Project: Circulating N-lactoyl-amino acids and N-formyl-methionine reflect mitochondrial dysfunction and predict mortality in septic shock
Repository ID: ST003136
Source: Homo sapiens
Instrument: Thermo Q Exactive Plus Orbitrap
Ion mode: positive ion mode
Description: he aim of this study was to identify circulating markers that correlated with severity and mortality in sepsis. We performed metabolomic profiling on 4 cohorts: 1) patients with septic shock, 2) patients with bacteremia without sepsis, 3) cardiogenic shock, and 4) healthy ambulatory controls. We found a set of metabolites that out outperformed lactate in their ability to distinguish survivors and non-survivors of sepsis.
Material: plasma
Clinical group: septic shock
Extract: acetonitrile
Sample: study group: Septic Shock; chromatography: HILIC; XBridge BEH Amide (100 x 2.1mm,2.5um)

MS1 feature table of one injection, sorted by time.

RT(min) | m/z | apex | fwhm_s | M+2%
1.48 | 781.593 | 3.1e5 | 7 | -
1.48 | 774.543 | 2.2e5 | 5 | -
1.48 | 828.550 | 1.9e5 | 5 | -
1.48 | 155.143 | 1.8e5 | 7 | -
1.50 | 804.553 | 9.0e5 | 7 | -
1.50 | 89.952 | 8.4e5 | 3 | -
1.50 | 84.282 | 7.1e5 | 5 | -
1.50 | 84.619 | 7.0e5 | 3 | -
1.50 | 88.288 | 5.9e5 | 7 | -
1.50 | 748.527 | 4.9e5 | 6 | -
1.50 | 182.081 | 3.8e5 | 9 | -
1.50 | 750.543 | 3.4e5 | 7 | -
1.50 | 86.726 | 3.4e5 | 5 | -
1.50 | 195.639 | 2.9e5 | 6 | -
1.50 | 88.399 | 2.8e5 | 6 | -
1.50 | 71.072 | 2.4e5 | 7 | -
1.50 | 778.537 | 2.4e5 | 6 | -
1.50 | 824.612 | 2.2e5 | 8 | -
1.50 | 776.558 | 1.8e5 | 7 | -
1.52 | 87.286 | 1.1e6 | 7 | -
1.52 | 792.552 | 8.1e5 | 8 | -
1.52 | 754.539 | 6.2e5 | 8 | -
1.52 | 90.289 | 3.6e5 | 9 | -
1.52 | 752.558 | 3.4e5 | 10 | -
1.52 | 98.047 | 3.0e5 | 6 | -
1.52 | 90.400 | 2.2e5 | 9 | -
1.52 | 790.539 | 1.7e5 | 6 | -
1.52 | 170.847 | 1.6e5 | 6 | -
1.52 | 85.508 | 1.4e5 | 6 | -
1.54 | 87.510 | 1.1e6 | 6 | -
1.54 | 766.537 | 8.7e5 | 8 | -
1.54 | 770.566 | 8.6e5 | 8 | -
1.54 | 189.639 | 4.7e5 | 8 | -
1.54 | 84.060 | 4.6e5 | 5 | -
1.54 | 724.527 | 3.1e5 | 12 | -
1.54 | 850.667 | 2.0e5 | 12 | -
1.54 | 85.841 | 1.5e5 | 7 | -
1.54 | 876.681 | 1.2e5 | 7 | -
1.56 | 98.984 | 6.7e5 | 7 | -
1.56 | 184.068 | 4.7e5 | 10 | -
1.56 | 210.112 | 3.2e5 | 7 | -
1.56 | 84.842 | 1.5e5 | 6 | -
1.56 | 140.011 | 1.1e5 | 12 | -
1.56 | 138.074 | 1.1e5 | 30 | -
1.58 | 706.538 | 1.1e6 | 7 | -
1.58 | 294.160 | 1.0e6 | 6 | -
1.58 | 326.378 | 9.1e5 | 5 | -
1.58 | 84.731 | 7.3e5 | 9 | -
1.58 | 742.536 | 6.4e5 | 7 | -
1.58 | 135.102 | 5.3e5 | 10 | -
1.58 | 718.573 | 5.1e5 | 6 | -
1.58 | 81.393 | 4.2e5 | 7 | -
1.58 | 720.589 | 3.2e5 | 9 | -
1.58 | 81.045 | 2.7e5 | 12 | -
1.58 | 194.139 | 2.7e5 | 5 | -
1.58 | 704.522 | 2.6e5 | 5 | -
1.58 | 211.144 | 2.1e5 | 9 | -
1.58 | 87.622 | 2.1e5 | 8 | -
1.58 | 89.952 | 2.1e5 | 5 | -
1.58 | 196.144 | 1.6e5 | 6 | -
1.58 | 146.060 | 1.2e5 | 20 | -
1.60 | 329.232 | 1.2e6 | 3 | -
1.60 | 718.537 | 8.6e5 | 7 | 29
1.60 | 123.055 | 6.5e5 | 7 | -
1.60 | 207.113 | 6.4e5 | 3 | -
1.60 | 159.102 | 4.9e5 | 5 | -
1.60 | 130.065 | 4.0e5 | 14 | -
1.60 | 581.292 | 3.3e5 | 6 | -
1.60 | 193.144 | 3.0e5 | 5 | -
1.60 | 190.143 | 2.5e5 | 9 | -
1.60 | 299.162 | 2.3e5 | 5 | -
1.60 | 197.128 | 1.7e5 | 7 | -
1.60 | 169.134 | 1.7e5 | 8 | -
1.60 | 193.097 | 1.6e5 | 8 | -
1.60 | 772.548 | 1.5e5 | 5 | -
1.60 | 81.617 | 1.4e5 | 5 | -
1.62 | 673.527 | 1.2e6 | 3 | -
1.62 | 589.302 | 9.4e5 | 5 | -
1.62 | 727.575 | 9.2e5 | 3 | -
1.62 | 256.169 | 8.8e5 | 3 | -
1.62 | 691.266 | 8.1e5 | 5 | -
1.62 | 809.649 | 7.6e5 | 5 | -
1.62 | 774.563 | 7.0e5 | 5 | -
1.62 | 180.102 | 5.9e5 | 5 | -
1.62 | 783.635 | 5.5e5 | 5 | -
1.62 | 581.239 | 5.0e5 | 34 | -
1.62 | 799.668 | 5.0e5 | 5 | -
1.62 | 717.589 | 4.9e5 | 5 | -
1.62 | 777.583 | 4.7e5 | 5 | -
1.62 | 256.300 | 4.5e5 | 5 | -
1.62 | 78.285 | 4.3e5 | 5 | -
1.62 | 305.186 | 4.2e5 | 6 | -
1.62 | 466.299 | 4.1e5 | 7 | -
1.62 | 498.288 | 4.0e5 | 5 | -
1.62 | 86.096 | 3.9e5 | 12 | -
1.62 | 647.512 | 3.9e5 | 3 | -
1.62 | 807.636 | 3.3e5 | 5 | -
1.62 | 78.061 | 3.1e5 | 3 | -
1.62 | 75.059 | 2.9e5 | 3 | -
1.62 | 396.311 | 2.9e5 | 5 | -
1.62 | 755.606 | 2.9e5 | 3 | -
1.62 | 81.064 | 2.8e5 | 3 | -
1.62 | 429.376 | 2.8e5 | 3 | -
1.62 | 87.622 | 2.4e5 | 10 | -
1.62 | 196.097 | 2.2e5 | 6 | -
1.62 | 687.544 | 2.2e5 | 3 | -
1.62 | 781.621 | 2.2e5 | 3 | -
1.62 | 628.538 | 1.4e5 | 6 | -
1.62 | 199.108 | 1.4e5 | 7 | -
1.62 | 587.286 | 1.4e5 | 20 | -
1.62 | 287.139 | 1.3e5 | 26 | -
1.62 | 796.524 | 1.3e5 | 10 | -
1.62 | 90.183 | 1.2e5 | 5 | -
1.62 | 887.563 | 1.2e5 | 5 | -
1.62 | 203.082 | 1.1e5 | 12 | -
1.64 | 372.311 | 1.2e6 | 6 | -
1.64 | 482.293 | 9.8e5 | 6 | -
1.64 | 904.590 | 5.4e5 | 6 | -
1.64 | 816.620 | 5.1e5 | 13 | -
1.64 | 818.638 | 4.6e5 | 13 | -
1.64 | 394.295 | 3.5e5 | 5 | -
1.64 | 550.386 | 2.4e5 | 5 | -
1.64 | 125.071 | 2.2e5 | 40 | -
1.64 | 157.083 | 2.2e5 | 11 | -
1.64 | 330.246 | 1.9e5 | 5 | -
1.64 | 844.653 | 1.9e5 | 11 | -
1.64 | 842.636 | 1.4e5 | 7 | -
1.64 | 200.997 | 1.4e5 | 52 | -
1.64 | 167.107 | 1.2e5 | 9 | -
1.66 | 284.116 | 4.2e5 | 22 | -
1.66 | 480.345 | 3.2e5 | 5 | -
1.66 | 164.071 | 1.8e5 | 13 | -
1.66 | 392.279 | 1.7e5 | 5 | -
1.66 | 216.159 | 1.5e5 | 13 | -
1.66 | 840.622 | 1.4e5 | 11 | -
1.66 | 127.112 | 1.4e5 | 13 | -
1.68 | 358.295 | 8.2e5 | 5 | -
1.68 | 285.124 | 7.8e5 | 24 | -
1.68 | 570.356 | 3.9e5 | 6 | -
1.68 | 179.128 | 3.8e5 | 13 | -
1.68 | 605.237 | 1.4e5 | 6 | -
1.68 | 221.092 | 1.1e5 | 14 | -
1.70 | 546.356 | 1.2e6 | 6 | -
1.70 | 356.279 | 9.3e5 | 5 | -
1.70 | 542.323 | 3.1e5 | 5 | -
1.70 | 366.264 | 2.8e5 | 5 | -
1.70 | 510.393 | 2.4e5 | 4 | -
1.70 | 347.133 | 1.0e5 | 7 | -
1.70 | 580.408 | 9.5e4 | 5 | -
1.72 | 518.321 | 1.2e6 | 6 | -
1.72 | 508.376 | 8.8e5 | 5 | -
1.72 | 80.049 | 8.5e5 | 36 | -
1.72 | 554.393 | 4.9e5 | 5 | -
1.72 | 302.215 | 4.7e5 | 5 | -
1.72 | 528.310 | 3.8e5 | 5 | -
1.72 | 442.352 | 2.8e5 | 5 | -
1.72 | 104.107 | 2.2e5 | 7 | -
1.72 | 504.308 | 2.1e5 | 6 | -
1.72 | 780.455 | 2.1e5 | 6 | -
1.72 | 534.295 | 1.9e5 | 5 | -
1.72 | 598.266 | 7.5e4 | 28 | -
1.72 | 116.107 | 7.0e4 | 43 | -
1.72 | 499.292 | 6.8e4 | 7 | -
1.72 | 135.080 | 5.5e4 | 90 | -
1.74 | 416.316 | 7.3e5 | 5 | -
1.74 | 482.360 | 6.7e5 | 5 | -
1.74 | 130.086 | 2.5e5 | 19 | -
1.74 | 139.087 | 1.7e5 | 29 | -
1.74 | 416.336 | 1.6e5 | 5 | -
1.74 | 102.128 | 1.2e5 | 79 | -
1.74 | 774.635 | 6.0e4 | 5 | -
1.74 | 141.102 | 5.7e4 | 9 | -
1.74 | 161.117 | 5.0e4 | 8 | -
1.76 | 340.248 | 3.9e5 | 7 | -
1.76 | 330.264 | 3.2e5 | 7 | -
1.76 | 140.107 | 2.5e5 | 11 | -
1.76 | 132.102 | 2.0e5 | 13 | -
1.76 | 500.276 | 1.3e5 | 6 | -
1.76 | 203.091 | 6.4e4 | 17 | -
1.78 | 454.293 | 1.2e6 | 6 | -
1.78 | 875.789 | 3.0e5 | 34 | -
1.78 | 872.770 | 2.1e5 | 24 | -
1.78 | 414.321 | 2.1e5 | 7 | -
1.78 | 201.044 | 1.4e5 | 7 | -
1.78 | 369.351 | 9.2e4 | 18 | -
1.78 | 898.784 | 9.0e4 | 30 | -
1.78 | 849.773 | 8.9e4 | 8 | -
1.78 | 136.076 | 7.3e4 | 25 | -
1.78 | 266.123 | 6.8e4 | 13 | -
1.79 | 156.102 | 6.9e5 | 19 | -
1.79 | 468.308 | 4.0e5 | 8 | -
1.79 | 195.113 | 3.1e5 | 12 | -
1.79 | 112.076 | 3.0e5 | 12 | -
1.79 | 157.050 | 1.0e5 | 15 | -
1.79 | 476.276 | 8.5e4 | 6 | -
1.79 | 157.076 | 7.7e4 | 25 | -
1.79 | 203.055 | 7.4e4 | 14 | -
1.79 | 588.290 | 6.4e4 | 7 | -
1.79 | 599.250 | 5.2e4 | 43 | -
1.79 | 191.008 | 5.0e4 | 10 | -
1.79 | 226.107 | 4.8e4 | 19 | -
1.81 | 144.102 | 7.9e5 | 11 | -
1.81 | 218.092 | 7.7e5 | 16 | -
1.81 | 249.097 | 4.1e5 | 15 | -
1.81 | 115.050 | 3.5e5 | 10 | -
1.81 | 592.321 | 2.9e5 | 19 | -
1.81 | 175.034 | 2.3e5 | 10 | -
1.81 | 590.305 | 2.1e5 | 10 | -
1.81 | 154.086 | 1.2e5 | 15 | -
1.81 | 168.066 | 1.0e5 | 21 | -
1.81 | 337.142 | 9.7e4 | 44 | -
1.81 | 723.541 | 8.7e4 | 10 | -
1.81 | 294.154 | 7.4e4 | 12 | -
1.81 | 185.044 | 6.5e4 | 13 | -
1.81 | 306.190 | 5.7e4 | 24 | -
1.81 | 726.560 | 5.7e4 | 17 | -
1.81 | 197.001 | 5.4e4 | 44 | -
1.81 | 157.975 | 4.9e4 | 45 | -
1.83 | 518.335 | 2.5e5 | 7 | -
1.83 | 522.286 | 1.8e5 | 19 | -
1.83 | 145.076 | 1.5e5 | 16 | -
1.83 | 271.079 | 1.1e5 | 13 | -
1.83 | 399.329 | 6.6e4 | 5 | -
1.83 | 153.127 | 4.7e4 | 5 | -
1.83 | 538.260 | 3.8e4 | 6 | -
1.85 | 225.999 | 8.2e5 | 18 | 11
1.85 | 372.311 | 2.9e5 | 8 | -
1.85 | 227.060 | 1.4e5 | 13 | -
1.85 | 383.374 | 1.2e5 | 8 | -
1.88 | 370.295 | 7.7e5 | 10 | -
1.88 | 72.081 | 3.3e5 | 53 | -
1.88 | 86.060 | 3.0e5 | 8 | -
1.88 | 192.160 | 2.4e5 | 15 | -
1.88 | 213.098 | 1.5e5 | 11 | -
1.88 | 100.112 | 1.4e5 | 101 | -
1.88 | 201.047 | 9.1e4 | 17 | -
1.88 | 149.071 | 6.8e4 | 22 | -
1.88 | 272.165 | 6.5e4 | 12 | -
1.88 | 349.139 | 5.8e4 | 27 | -
1.88 | 125.004 | 5.3e4 | 13 | -
1.88 | 70.029 | 5.0e4 | 9 | -
1.88 | 181.097 | 5.0e4 | 8 | -
1.88 | 550.387 | 4.7e4 | 6 | -
1.88 | 316.114 | 4.4e4 | 8 | -
1.88 | 333.075 | 4.3e4 | 6 | -
1.88 | 89.071 | 4.2e4 | 80 | -
1.88 | 283.026 | 3.7e4 | 9 | -
1.90 | 129.066 | 1.1e6 | 10 | -
1.90 | 87.055 | 5.6e5 | 10 | -
1.90 | 126.012 | 5.5e5 | 15 | -
1.90 | 874.785 | 4.9e5 | 35 | -
1.90 | 246.068 | 3.0e5 | 13 | -
1.90 | 267.052 | 2.6e5 | 12 | -
1.90 | 877.804 | 2.0e5 | 43 | -
1.90 | 303.123 | 1.8e5 | 11 | -
1.90 | 190.090 | 1.7e5 | 12 | -
1.90 | 900.801 | 1.6e5 | 30 | -
1.90 | 848.769 | 1.2e5 | 36 | -
1.90 | 915.812 | 1.0e5 | 26 | -
1.90 | 148.039 | 9.1e4 | 45 | -
1.90 | 198.033 | 8.5e4 | 11 | -
1.90 | 178.090 | 5.8e4 | 11 | -
1.90 | 155.107 | 5.0e4 | 15 | -
1.90 | 151.048 | 5.0e4 | 5 | -
1.90 | 287.131 | 4.7e4 | 10 | -
1.90 | 744.302 | 4.6e4 | 10 | -
1.90 | 242.154 | 4.4e4 | 6 | -
1.90 | 913.796 | 4.1e4 | 13 | -
1.90 | 188.128 | 3.9e4 | 12 | -
1.92 | 144.982 | 1.3e5 | 31 | -
1.92 | 199.144 | 8.2e4 | 13 | -
1.92 | 917.826 | 7.9e4 | 42 | -
1.92 | 850.784 | 6.4e4 | 40 | -
1.94 | 208.057 | 6.3e4 | 15 | -
1.96 | 389.257 | 2.4e5 | 16 | -
1.96 | 142.086 | 2.0e5 | 12 | -
1.96 | 158.060 | 1.8e5 | 19 | -
1.96 | 283.122 | 1.7e5 | 12 | -
1.96 | 161.018 | 1.5e5 | 11 | -
1.96 | 132.044 | 1.2e5 | 17 | -
1.96 | 298.097 | 1.1e5 | 16 | -
1.96 | 283.175 | 8.1e4 | 13 | -
1.96 | 132.068 | 7.8e4 | 17 | -
1.96 | 146.980 | 6.5e4 | 26 | -
1.96 | 270.127 | 6.5e4 | 12 | -
1.96 | 371.227 | 5.8e4 | 16 | -
1.96 | 184.170 | 4.9e4 | 11 | -
1.98 | 225.069 | 1.0e6 | 15 | 5
1.98 | 195.123 | 5.0e5 | 13 | -
1.98 | 223.054 | 5.0e5 | 20 | -
1.98 | 239.149 | 3.0e5 | 15 | -
1.98 | 174.112 | 2.9e5 | 21 | -
1.98 | 300.202 | 2.4e5 | 13 | -
1.98 | 564.359 | 2.0e5 | 21 | -
1.98 | 200.103 | 1.8e5 | 12 | -
1.98 | 185.136 | 1.3e5 | 11 | -
1.98 | 224.061 | 7.1e4 | 13 | -
1.98 | 522.223 | 5.8e4 | 31 | -
1.98 | 247.052 | 5.3e4 | 7 | -
1.98 | 544.268 | 4.2e4 | 10 | -
2.00 | 256.175 | 1.1e5 | 15 | -
2.00 | 649.370 | 8.0e4 | 16 | -
2.00 | 327.201 | 7.1e4 | 15 | -
2.02 | 388.254 | 1.2e6 | 17 | -
2.02 | 344.228 | 5.5e5 | 17 | -
2.02 | 173.071 | 1.3e5 | 30 | -
2.02 | 165.066 | 9.6e4 | 12 | -
2.02 | 613.300 | 7.7e4 | 17 | -
2.02 | 317.056 | 6.7e4 | 48 | -
2.02 | 523.289 | 5.8e4 | 17 | -
2.02 | 652.411 | 5.5e4 | 18 | -
2.02 | 611.284 | 5.4e4 | 10 | -
2.02 | 879.740 | 4.7e4 | 11 | -
2.02 | 206.067 | 4.2e4 | 85 | -
2.02 | 171.113 | 4.2e4 | 15 | -
2.02 | 185.156 | 3.9e4 | 6 | -
2.04 | 432.280 | 9.5e5 | 18 | -
2.04 | 125.107 | 9.2e5 | 13 | -
2.04 | 143.118 | 4.5e5 | 13 | -
2.04 | 223.084 | 1.9e5 | 12 | -
2.04 | 227.175 | 7.0e4 | 13 | -
2.04 | 239.048 | 6.8e4 | 22 | -
2.04 | 565.362 | 6.4e4 | 17 | -
2.04 | 760.641 | 4.8e4 | 20 | -
2.04 | 155.082 | 4.6e4 | 24 | -
2.04 | 133.086 | 4.6e4 | 10 | -
2.04 | 206.139 | 4.2e4 | 9 | -
2.06 | 151.097 | 5.6e5 | 12 | -
2.06 | 101.071 | 1.7e5 | 13 | -
2.06 | 258.066 | 1.6e5 | 13 | -
2.06 | 98.060 | 1.5e5 | 15 | -
2.06 | 145.061 | 1.3e5 | 12 | -
2.06 | 89.060 | 6.8e4 | 13 | -
2.06 | 296.135 | 5.9e4 | 12 | -
2.06 | 256.263 | 5.7e4 | 70 | -
2.08 | 207.110 | 1.1e6 | 13 | -
2.08 | 476.306 | 6.5e5 | 20 | -
2.08 | 244.191 | 5.1e5 | 23 | -
2.08 | 186.126 | 2.5e5 | 12 | -
2.08 | 904.590 | 2.1e5 | 10 | -
2.08 | 168.123 | 1.7e5 | 12 | -
2.08 | 627.534 | 1.0e5 | 9 | -
2.08 | 608.385 | 1.0e5 | 23 | -
2.08 | 195.149 | 8.1e4 | 29 | -
2.08 | 129.052 | 7.0e4 | 10 | -
2.08 | 303.218 | 5.3e4 | 24 | -
2.08 | 647.512 | 4.9e4 | 5 | -
2.08 | 357.236 | 4.0e4 | 13 | -
2.10 | 226.180 | 5.1e5 | 22 | -
2.10 | 230.186 | 2.6e5 | 13 | -
2.10 | 212.118 | 2.1e5 | 20 | -
2.10 | 585.265 | 1.1e5 | 27 | -
2.10 | 185.140 | 9.3e4 | 12 | -
2.10 | 780.456 | 8.4e4 | 13 | -
2.10 | 250.093 | 7.4e4 | 15 | -
2.10 | 251.175 | 7.3e4 | 15 | -
2.10 | 97.040 | 7.3e4 | 49 | -
2.10 | 103.050 | 6.7e4 | 11 | -
2.10 | 167.118 | 6.6e4 | 11 | -
2.10 | 615.245 | 5.3e4 | 21 | -
2.10 | 173.129 | 5.2e4 | 9 | -
2.10 | 170.092 | 4.7e4 | 10 | -
2.10 | 434.286 | 4.3e4 | 13 | -
2.10 | 744.301 | 4.2e4 | 5 | -
2.10 | 214.090 | 4.1e4 | 82 | -
2.10 | 158.056 | 4.0e4 | 17 | -
2.10 | 189.066 | 3.9e4 | 10 | -
2.12 | 876.800 | 3.7e5 | 41 | -
2.12 | 902.816 | 1.7e5 | 39 | -
2.12 | 258.218 | 1.2e5 | 13 | -
2.12 | 478.197 | 1.1e5 | 37 | -
2.14 | 261.065 | 4.3e5 | 38 | -
2.14 | 156.077 | 1.9e5 | 15 | -
2.14 | 410.326 | 1.4e5 | 24 | -
2.14 | 188.103 | 9.5e4 | 11 | -
2.14 | 266.173 | 8.2e4 | 21 | -
2.14 | 302.244 | 6.4e4 | 20 | -
2.14 | 147.055 | 6.2e4 | 40 | -
2.14 | 303.170 | 6.0e4 | 7 | -
2.14 | 511.359 | 6.0e4 | 31 | -
2.14 | 227.139 | 5.6e4 | 21 | -
2.14 | 289.248 | 5.4e4 | 20 | -
2.14 | 605.333 | 5.4e4 | 10 | -
2.14 | 510.393 | 5.0e4 | 21 | -
2.14 | 329.005 | 4.4e4 | 83 | -
2.14 | 75.100 | 4.4e4 | 85 | -
2.16 | 159.076 | 1.5e5 | 13 | -
2.16 | 333.144 | 1.3e5 | 18 | -
2.16 | 101.035 | 1.1e5 | 13 | -
2.16 | 123.047 | 6.7e4 | 10 | -
2.16 | 880.590 | 4.9e4 | 10 | -
2.18 | 75.055 | 1.9e5 | 28 | -
2.18 | 480.344 | 6.9e4 | 24 | -
2.18 | 141.066 | 5.3e4 | 21 | -
2.18 | 195.113 | 5.2e4 | 17 | -
2.18 | 550.386 | 4.4e4 | 9 | -
2.20 | 104.071 | 7.1e5 | 11 | -
2.20 | 167.074 | 2.0e5 | 11 | -
2.20 | 384.079 | 1.6e5 | 22 | -
2.20 | 140.871 | 5.1e4 | 17 | -
